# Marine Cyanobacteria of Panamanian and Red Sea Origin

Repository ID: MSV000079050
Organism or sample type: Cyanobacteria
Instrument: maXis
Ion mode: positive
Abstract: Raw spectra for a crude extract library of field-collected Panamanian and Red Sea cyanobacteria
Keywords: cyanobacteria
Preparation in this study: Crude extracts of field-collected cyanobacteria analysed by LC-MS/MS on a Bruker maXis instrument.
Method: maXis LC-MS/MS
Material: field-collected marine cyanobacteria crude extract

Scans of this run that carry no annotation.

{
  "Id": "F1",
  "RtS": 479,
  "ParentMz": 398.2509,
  "peakList": [[119.0839,7],[122.0974,5],[147.1196,7],[156.0933,9],[158.0720,6],[161.1331,16],[162.1351,5],[171.1169,27],[172.1215,5],[188.1403,7],[189.1270,29],[190.1302,9],[206.1541,59],[207.1549,7],[224.1223,19],[225.1054,27],[226.1119,11],[227.1044,9],[242.1302,15],[243.1339,7],[244.1298,6],[314.1934,6],[344.2525,6],[380.2346,100],[381.2403,26],[382.2321,40],[383.2326,8],[398.2464,48]]
}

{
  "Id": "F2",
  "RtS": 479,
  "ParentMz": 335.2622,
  "peakList": [[95.0863,10],[105.0710,12],[107.0847,11],[109.0990,12],[119.0844,29],[121.1034,8],[129.0744,9],[133.1015,9],[147.1175,22],[159.0786,12],[159.1182,25],[163.1083,12],[169.1244,19],[171.1151,9],[177.1271,11],[189.1096,13],[209.1152,10],[217.1574,9],[239.1781,11],[247.2041,14],[265.2135,12],[275.2004,100],[276.2039,30],[291.2491,10],[293.2107,34],[307.2523,10],[317.2523,8],[335.2626,18]]
}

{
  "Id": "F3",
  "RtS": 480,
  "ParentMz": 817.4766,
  "peakList": [[375.2504,13],[376.2545,9],[383.1830,5],[384.2506,37],[385.2182,7],[385.2476,5],[399.2435,9],[418.2657,5],[420.2272,100],[421.2314,34],[422.2231,27],[423.2272,5],[425.2110,5],[462.2798,5],[463.2373,5],[463.2809,6],[465.2386,9],[465.3064,10],[467.1585,5],[467.3326,5],[719.4780,7]]
}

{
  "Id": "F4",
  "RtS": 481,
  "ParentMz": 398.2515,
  "peakList": [[122.0941,18],[127.1139,13],[128.0619,10],[133.0947,9],[139.0879,10],[147.0804,14],[147.1127,13],[158.0703,19],[161.1313,25],[162.1348,12],[165.1455,9],[171.1143,16],[174.1049,18],[189.1270,44],[206.1543,94],[207.1560,26],[224.1183,31],[225.1037,62],[227.1034,21],[242.1326,41],[244.1285,11],[271.1591,12],[344.2558,10],[380.2354,100],[380.3241,10],[381.2398,28],[382.2340,54],[383.2370,14]]
}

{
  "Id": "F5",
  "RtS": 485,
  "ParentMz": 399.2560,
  "peakList": [[76.0655,7],[93.0685,6],[107.0821,5],[121.0639,7],[129.0157,7],[129.0688,6],[131.0204,7],[133.1081,5],[135.1213,5],[144.0558,5],[145.1009,5],[155.0860,7],[157.1232,7],[159.1044,7],[163.0709,5],[164.0765,5],[165.0896,6],[198.1866,7],[206.1537,5],[259.2045,6],[296.2822,6],[321.2433,10],[355.2236,7],[365.3211,8],[368.2360,8],[369.2419,8],[380.2390,6],[399.2520,100]]
}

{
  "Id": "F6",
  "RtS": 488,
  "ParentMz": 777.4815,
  "peakList": [[365.1923,9],[373.2385,5],[375.2525,100],[376.2545,34],[377.2712,4],[425.2146,85],[426.2010,14],[427.2055,6],[428.1908,9],[429.2010,11]]
}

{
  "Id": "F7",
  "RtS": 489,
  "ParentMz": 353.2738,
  "peakList": [[107.0854,12],[109.0646,14],[123.1206,19],[131.0847,15],[133.1020,30],[135.1152,14],[147.1179,13],[149.1314,23],[159.1161,10],[163.1116,17],[177.1223,10],[191.1103,13],[195.1387,45],[213.1482,12],[223.1342,10],[235.1695,30],[239.1806,10],[247.2025,12],[257.1921,18],[263.2019,29],[275.2002,100],[276.2038,25],[277.2128,10],[291.1949,13],[293.2118,28],[317.2499,45],[323.2609,13],[335.2588,25]]
}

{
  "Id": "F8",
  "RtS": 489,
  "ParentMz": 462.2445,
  "peakList": [[83.9655,2],[142.0787,3],[147.1154,3],[154.0482,1],[156.0764,1],[175.1580,2],[178.0889,2],[181.1240,1],[184.9916,2],[193.1225,1],[213.0707,1],[239.1644,1],[245.1182,2],[273.1103,1],[277.1594,2],[302.6886,2],[319.2171,1],[333.3980,2],[337.1597,2],[375.2496,1],[425.2640,1],[434.2325,1],[446.3128,2],[447.4984,2],[459.2999,2],[460.2696,3],[460.3052,3],[462.2383,100]]
}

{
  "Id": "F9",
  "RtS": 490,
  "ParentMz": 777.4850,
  "peakList": [[202.0945,5],[217.0460,4],[237.0962,5],[277.1684,6],[281.1343,4],[286.1533,6],[293.1664,4],[365.1941,14],[373.2031,5],[373.2278,9],[375.2516,100],[376.2546,25],[377.1769,4],[377.2639,5],[399.2533,13],[401.2679,5],[403.3149,4],[404.2365,7],[422.2497,5],[423.2599,6],[424.2402,7],[425.2130,85],[426.2160,22],[427.1906,8],[427.2178,13],[428.1872,7],[460.2428,4],[519.2054,4]]
}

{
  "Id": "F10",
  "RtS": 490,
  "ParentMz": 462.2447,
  "peakList": [[93.0711,3],[95.0888,3],[121.1006,2],[149.1319,4],[150.0862,2],[170.0887,2],[176.0829,2],[251.1017,2],[253.1150,2],[255.0933,2],[315.1646,2],[316.2222,2],[356.2158,2],[357.2067,2],[373.1776,2],[425.2673,3],[426.2618,3],[430.2187,2],[448.0112,3],[459.1797,2],[459.2642,1],[459.3057,3],[460.2589,2],[460.2994,4],[462.2379,100]]
}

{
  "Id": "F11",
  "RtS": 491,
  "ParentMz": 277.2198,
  "peakList": [[105.0718,5],[109.1002,10],[121.0997,10],[123.1132,11],[129.0689,7],[131.0821,6],[135.1170,7],[147.1172,8],[157.1009,11],[157.1253,5],[161.1335,8],[163.1493,7],[167.1062,6],[173.1312,9],[175.0867,5],[175.1086,6],[175.1478,5],[181.1191,8],[193.1217,5],[221.1545,9],[231.1749,11],[235.1647,5],[241.1931,21],[257.1922,6],[259.2068,16],[260.2022,6],[275.2006,10],[277.2168,100]]
}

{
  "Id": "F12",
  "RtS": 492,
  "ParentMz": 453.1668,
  "peakList": [[91.0530,5],[119.0781,4],[133.1045,5],[149.1303,5],[153.0193,5],[257.1031,5],[263.1602,13],[275.1999,4],[277.1799,11],[341.2693,5],[357.2402,6],[373.2302,19],[374.2385,6],[375.2514,100],[376.2532,13],[377.2536,5],[413.2623,9],[414.2774,4],[416.1319,5],[448.2557,5],[453.1600,4]]
}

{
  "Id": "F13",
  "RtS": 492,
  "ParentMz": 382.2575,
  "peakList": [[105.0707,27],[117.0677,25],[145.1015,37],[173.1401,25],[195.1131,50],[207.1421,29],[211.1359,38],[255.1071,28],[302.1692,31],[305.1848,42],[312.1862,25],[336.3347,38],[361.2610,39],[363.3028,36],[364.3103,51],[365.2409,56],[380.2125,25],[380.2680,26],[382.2590,100]]
}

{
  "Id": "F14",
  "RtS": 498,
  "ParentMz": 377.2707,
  "peakList": [[107.0441,4],[139.9906,4],[147.1143,6],[157.0783,4],[188.1183,5],[195.1007,3],[195.1256,4],[233.1200,4],[299.1968,3],[333.1732,5],[335.2221,5],[361.2930,3],[374.2478,4],[375.2484,32],[375.4517,4],[377.2658,100]]
}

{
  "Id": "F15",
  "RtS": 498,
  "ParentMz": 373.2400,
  "peakList": [[109.1016,6],[131.0819,8],[133.1008,5],[136.1114,4],[159.1182,7],[164.1086,7],[201.0878,12],[229.0845,6],[241.1974,6],[273.1726,5],[277.2179,10],[286.1501,9],[287.1671,11],[315.1664,11],[315.2004,5],[331.1507,5],[335.1190,5],[341.1877,6],[347.2661,6],[370.1215,7],[371.2126,9],[373.2376,100]]
}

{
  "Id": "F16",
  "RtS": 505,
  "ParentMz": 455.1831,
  "peakList": [[181.1197,6],[199.0891,4],[263.1613,20],[357.2386,6],[375.2499,100],[376.2551,30],[377.2621,12],[417.3177,5],[453.2714,4]]
}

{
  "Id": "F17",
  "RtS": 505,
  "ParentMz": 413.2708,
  "peakList": [[105.0686,8],[107.0847,12],[119.0835,14],[120.0900,6],[131.0855,12],[133.1009,25],[135.1180,10],[145.0998,8],[147.1164,11],[149.1328,15],[157.1040,7],[159.1165,9],[161.1354,9],[173.1323,9],[182.1091,6],[225.0858,7],[235.1677,10],[239.1810,13],[257.1891,24],[258.1942,10],[275.2006,100],[276.2072,18],[317.2466,39],[318.2448,9],[355.1242,35],[357.1246,10],[373.1392,9],[413.2676,19]]
}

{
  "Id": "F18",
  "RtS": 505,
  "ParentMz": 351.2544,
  "peakList": [[107.0841,10],[135.1222,8],[157.0658,8],[166.1001,8],[171.0953,5],[189.1097,8],[193.1324,6],[200.0669,8],[211.1269,5],[213.0208,5],[223.1288,8],[224.1339,5],[271.1677,5],[273.1870,15],[277.2125,6],[291.1957,100],[292.1958,17],[293.1945,8],[303.1581,6],[309.1306,10],[309.2096,11],[313.3057,8],[333.2409,11],[334.2454,7],[348.2632,6],[349.1783,28],[349.2704,6],[351.2521,11]]
}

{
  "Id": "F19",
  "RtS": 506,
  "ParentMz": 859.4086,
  "peakList": [[263.1608,12],[365.1927,9],[366.2001,4],[375.2505,27],[376.2537,9],[422.2426,5],[423.2433,7],[425.2145,100],[426.2195,32],[427.2182,10],[455.1755,37],[456.1774,13],[457.1721,40],[458.1775,13]]
}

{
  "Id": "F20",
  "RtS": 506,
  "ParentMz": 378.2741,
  "peakList": [[98.0586,21],[126.0566,63],[127.0602,21],[141.0711,22],[143.0831,22],[161.1347,29],[177.1670,26],[211.0621,20],[255.0907,22],[265.1927,39],[266.1360,29],[283.2118,25],[288.2421,34],[291.1584,29],[295.1867,20],[316.0967,27],[319.2273,22],[335.2178,34],[375.2506,18],[376.2441,100]]
}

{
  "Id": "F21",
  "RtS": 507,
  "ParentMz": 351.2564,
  "peakList": [[125.0939,5],[145.1032,6],[171.1022,6],[177.1273,4],[181.0904,5],[223.1332,16],[224.1636,4],[273.1852,10],[289.1807,7],[290.2036,5],[291.1960,100],[292.1999,10],[309.1784,5],[309.2049,7],[311.2339,7],[328.1573,4],[333.2394,8],[334.2368,5],[349.1686,4],[351.2532,6]]
}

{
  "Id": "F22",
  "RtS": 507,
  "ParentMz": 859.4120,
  "peakList": [[263.1596,11],[281.1355,5],[365.1940,10],[375.2502,23],[376.2527,4],[424.2414,5],[425.2145,100],[426.2202,21],[426.2658,6],[427.2279,4],[428.2198,4],[455.1765,22],[456.1761,7],[457.1760,34],[458.1743,7],[459.1876,4],[460.2637,6],[469.2725,4]]
}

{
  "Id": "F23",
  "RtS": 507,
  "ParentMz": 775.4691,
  "peakList": [[365.1912,17],[373.2344,14],[374.2374,5],[377.2652,27],[378.2690,5],[422.2445,5],[423.2575,4],[425.2150,100],[426.2173,19],[427.2206,5]]
}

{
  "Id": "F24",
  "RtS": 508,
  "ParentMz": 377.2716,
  "peakList": [[98.0603,3],[119.0495,1],[126.0546,9],[133.1028,2],[135.0926,1],[136.1127,2],[163.1135,1],[177.1105,1],[179.1454,2],[204.1005,1],[206.1636,2],[231.1111,2],[234.1406,2],[239.1071,1],[252.1054,2],[287.2075,2],[291.1595,2],[301.2167,3],[309.1728,4],[310.1772,3],[316.2213,2],[333.8487,2],[335.2181,3],[339.1284,2],[364.2982,2],[374.2322,2],[375.2411,5],[377.2673,100]]
}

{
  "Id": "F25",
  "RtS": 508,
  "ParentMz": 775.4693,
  "peakList": [[281.1369,4],[365.1935,11],[373.2362,18],[374.2418,5],[376.2529,6],[377.2671,50],[378.2730,5],[401.2767,5],[425.2156,100],[426.2180,27],[427.2242,5]]
}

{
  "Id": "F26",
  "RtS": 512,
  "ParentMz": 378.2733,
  "peakList": [[98.0576,8],[119.0830,5],[126.0556,17],[127.0622,5],[144.0689,7],[151.0747,5],[179.0060,5],[195.1180,4],[201.1710,5],[264.1197,7],[281.2025,6],[309.1748,11],[311.2409,5],[376.1961,5],[376.2467,100],[376.2999,6],[378.2677,18]]
}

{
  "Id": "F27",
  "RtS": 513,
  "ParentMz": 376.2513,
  "peakList": [[98.0587,10],[126.0582,8],[131.0858,6],[133.0841,3],[145.1029,3],[158.9960,3],[169.1024,6],[195.1186,3],[201.0910,9],[202.0964,5],[204.0963,3],[206.1151,4],[209.1211,4],[209.1614,3],[235.0644,3],[245.1078,3],[269.2272,3],[286.1536,4],[287.1635,3],[287.2318,9],[291.1619,5],[309.1819,7],[327.3004,3],[342.2314,3],[344.2301,3],[373.2339,4],[374.2429,16],[376.2470,100]]
}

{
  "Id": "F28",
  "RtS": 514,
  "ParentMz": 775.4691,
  "peakList": [[201.0879,5],[365.1914,13],[373.2380,11],[374.2435,12],[376.2470,27],[377.2657,26],[378.2662,4],[425.2150,100],[425.2676,15],[426.2170,26],[426.2660,7],[427.2184,11]]
}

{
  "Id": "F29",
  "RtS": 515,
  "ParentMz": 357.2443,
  "peakList": [[91.0550,9],[95.0871,4],[107.0863,4],[111.1131,5],[119.0886,5],[123.0858,5],[133.1016,3],[136.1114,6],[137.0946,5],[138.0557,5],[145.0947,4],[149.1349,6],[163.1518,3],[164.1097,4],[177.1283,3],[183.0992,4],[195.1354,6],[200.1150,5],[213.1522,6],[242.2494,3],[277.2107,3],[309.1770,4],[337.1969,5],[341.1728,3],[355.2133,5],[355.2821,20],[357.2404,100]]
}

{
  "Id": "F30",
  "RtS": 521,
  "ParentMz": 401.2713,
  "peakList": [[111.0057,23],[119.0879,7],[121.0992,8],[126.0558,9],[129.0182,56],[131.0869,9],[139.0035,28],[157.0132,28],[167.0860,8],[185.0813,29],[189.1337,8],[213.0736,22],[217.0349,14],[227.1413,7],[227.1776,11],[254.2067,8],[254.2828,8],[259.1532,32],[260.1620,11],[269.2305,8],[273.0974,13],[293.2266,11],[302.2097,9],[311.2370,17],[312.2433,11],[385.2733,7],[399.3090,19],[401.2675,100]]
}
